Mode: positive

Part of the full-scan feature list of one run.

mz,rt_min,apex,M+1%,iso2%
332.626,7.08,6.2e3,40,-
735.412,7.08,4.3e3,46,-
604.308,7.08,2.4e3,-,-
475.280,7.09,8.9e3,28,-
468.441,7.09,6.1e3,29,-
632.946,7.09,2.5e3,-,-
486.453,7.09,2.4e3,-,-
396.383,7.10,5.5e3,28,-
355.283,7.10,4.2e3,-,-
549.250,7.10,2.9e3,-,-
229.139,7.10,2.9e3,-,-
439.319,7.10,2.3e3,-,-
214.918,7.11,1.0e4,-,-
255.945,7.11,3.5e3,-,-
535.330,7.12,5.0e3,-,-
239.969,7.12,3.0e3,-,-
445.339,7.12,2.6e3,-,-
274.148,7.13,5.8e3,-,-
217.104,7.13,4.3e3,-,-
336.324,7.13,3.6e3,-,-
297.240,7.13,3.3e3,-,-
258.130,7.13,3.2e3,-,-
503.243,7.13,1.4e4,-,-
143.996,7.13,6.9e3,-,-
265.660,7.13,3.2e3,48,-
400.304,7.14,3.2e3,-,-
723.507,7.14,2.4e3,-,-
351.250,7.14,3.6e3,-,-
548.839,7.14,3.2e3,-,-
425.266,7.15,1.5e4,23,-
413.221,7.15,1.1e4,23,-
311.258,7.15,1.1e4,-,-
184.112,7.15,7.6e3,25,-
280.095,7.15,2.6e3,-,-
669.414,7.15,2.4e3,-,-
588.341,7.15,1.0e4,31,14
513.294,7.15,8.5e3,32,-
403.283,7.15,7.7e3,23,-
237.219,7.15,7.6e3,-,-
329.269,7.15,7.4e3,23,-
636.420,7.15,5.0e3,33,-
572.613,7.15,3.9e3,-,-
658.404,7.15,3.2e3,-,-
279.229,7.15,2.7e3,-,-
485.262,7.15,2.4e3,-,-
634.338,7.16,1.7e4,34,-
550.810,7.16,7.2e3,-,-
286.681,7.16,5.6e3,38,-
336.646,7.16,4.9e3,-,-
657.344,7.16,4.4e3,-,-
569.359,7.16,4.1e3,64,-
458.799,7.16,3.6e3,47,-
618.360,7.16,3.3e3,41,-
219.210,7.16,2.8e3,-,-
516.389,7.16,2.3e3,-,-
303.669,7.16,6.5e3,-,-
651.327,7.16,4.2e3,-,-
345.633,7.16,2.8e3,-,-
273.914,7.16,2.5e3,-,-
304.656,7.17,2.8e3,-,-
167.986,7.17,2.4e3,-,-
134.117,7.17,6.0e3,-,-
125.083,7.17,4.7e3,-,-
454.387,7.17,3.1e3,-,-
472.361,7.18,3.7e3,-,-
280.098,7.18,2.6e3,-,-
217.107,7.18,4.9e3,-,-
184.002,7.18,3.7e3,-,-
185.115,7.18,3.5e3,-,-
281.662,7.19,2.7e3,-,-
125.087,7.19,5.2e3,-,-
400.305,7.19,2.7e3,-,-
409.289,7.19,2.6e3,-,-
362.243,7.19,2.5e3,-,-
579.255,7.20,2.3e3,-,-
282.635,7.20,8.2e3,-,-
372.269,7.20,2.3e3,-,-
548.295,7.21,1.9e4,-,-
564.261,7.21,1.0e4,26,-
437.410,7.21,8.4e3,29,-
546.349,7.21,5.8e3,-,-
354.287,7.21,4.0e3,-,-
325.203,7.21,3.9e3,35,43
342.309,7.21,3.1e3,-,-
582.233,7.21,2.5e3,-,-
359.150,7.21,6.5e3,20,-
285.221,7.21,5.3e3,-,-
409.163,7.21,2.6e3,-,-
197.172,7.22,1.4e4,-,-
283.137,7.22,2.8e3,-,-
735.417,7.22,7.1e3,39,-
300.288,7.22,5.3e3,-,-
528.318,7.22,2.9e3,-,-
392.289,7.22,2.5e3,-,-
252.643,7.23,2.0e4,26,-
504.278,7.23,1.8e4,18,9
294.316,7.23,1.1e4,20,-
461.235,7.23,8.3e3,-,-
522.248,7.23,7.0e3,27,42
490.323,7.23,6.7e3,-,-
466.719,7.23,5.9e3,-,-
455.350,7.23,5.2e3,31,-
549.298,7.23,4.3e3,-,-
484.251,7.23,4.1e3,-,-
534.304,7.23,3.8e3,-,-
448.315,7.23,3.3e3,-,-
317.248,7.23,2.8e3,-,-
567.270,7.23,2.8e3,-,-
485.306,7.23,2.7e3,68,-
439.235,7.23,2.5e3,-,-
502.263,7.23,2.5e3,-,-
337.273,7.24,6.9e3,-,-
445.269,7.24,6.4e3,28,-
709.492,7.24,3.4e3,-,-
388.393,7.24,5.6e3,28,-
810.593,7.24,4.9e3,-,-
312.328,7.24,3.2e3,26,-
530.359,7.25,4.3e3,-,-
229.139,7.25,3.3e3,-,-
567.277,7.25,2.5e3,-,-
307.264,7.25,7.9e3,21,-
347.255,7.25,6.6e3,22,-
767.409,7.25,4.5e3,37,-
287.236,7.25,4.4e3,-,-
721.403,7.25,2.4e3,-,-
167.991,7.25,2.4e3,-,-
733.403,7.25,2.4e3,44,-
209.120,7.26,1.1e4,23,-
287.239,7.26,4.3e3,-,-
352.321,7.26,3.0e3,-,-
662.438,7.26,2.5e3,43,-
374.303,7.26,1.1e4,21,-
494.320,7.26,8.4e3,22,-
463.241,7.26,5.5e3,29,-
372.275,7.26,2.4e3,41,-
217.107,7.27,4.8e3,-,-
282.277,7.27,3.8e3,-,-
518.319,7.27,3.0e3,-,-
485.112,7.27,2.1e4,37,26
282.281,7.27,4.1e3,-,-
496.339,7.28,1.9e4,22,-
371.766,7.28,4.8e3,-,-
534.361,7.28,2.4e3,-,-
412.777,7.28,3.6e3,-,-
764.534,7.28,2.6e3,43,-
362.237,7.28,2.5e3,-,-
279.233,7.29,1.6e4,17,-
575.478,7.29,6.9e3,-,-
317.179,7.29,5.5e3,23,-
217.104,7.29,5.1e3,-,-
335.154,7.29,3.5e3,-,-
229.142,7.29,3.5e3,-,-
504.402,7.29,2.5e3,-,-
371.264,7.29,1.0e4,-,-
560.373,7.29,5.7e3,-,-
509.374,7.29,2.4e3,-,-
399.770,7.30,6.3e3,-,-
100.957,7.30,4.7e3,-,-
445.332,7.30,3.6e3,-,-
563.267,7.30,3.4e3,67,-
337.105,7.30,2.8e3,-,-
601.498,7.30,6.8e3,-,-
722.504,7.31,6.0e3,-,-
133.064,7.31,3.9e3,-,-
472.359,7.31,3.6e3,-,-
514.326,7.32,6.8e3,-,-
319.194,7.33,8.9e3,20,-
548.403,7.33,2.7e3,62,-
539.161,7.33,2.6e3,55,-
423.259,7.33,7.1e3,37,-
456.226,7.33,5.5e3,-,-
393.229,7.33,4.5e3,25,-
206.107,7.33,4.4e3,25,-
246.228,7.33,3.3e3,-,-
411.202,7.33,2.9e3,-,-
523.189,7.33,2.7e3,-,-
374.260,7.34,7.2e3,51,-
650.437,7.34,6.1e3,32,-
189.130,7.34,5.1e3,37,-
229.139,7.34,3.9e3,-,-
534.389,7.34,3.1e3,-,-
507.217,7.34,2.8e3,-,-
536.408,7.35,8.7e3,-,-
340.395,7.35,4.6e3,-,-
733.402,7.35,4.2e3,39,-
508.434,7.35,2.9e3,-,-
125.086,7.36,5.9e3,-,-
790.553,7.37,4.3e3,-,-
678.467,7.37,4.2e3,-,-
326.305,7.37,8.8e3,23,-
516.387,7.37,2.9e3,-,-
552.329,7.37,2.6e3,-,-
125.083,7.38,6.4e3,-,-
143.959,7.38,6.2e3,-,-
678.475,7.38,4.6e3,-,-
185.116,7.38,3.5e3,-,-
311.256,7.38,2.6e3,-,-
361.234,7.38,1.1e4,-,-
437.195,7.38,3.5e3,-,-
764.541,7.38,3.4e3,-,-
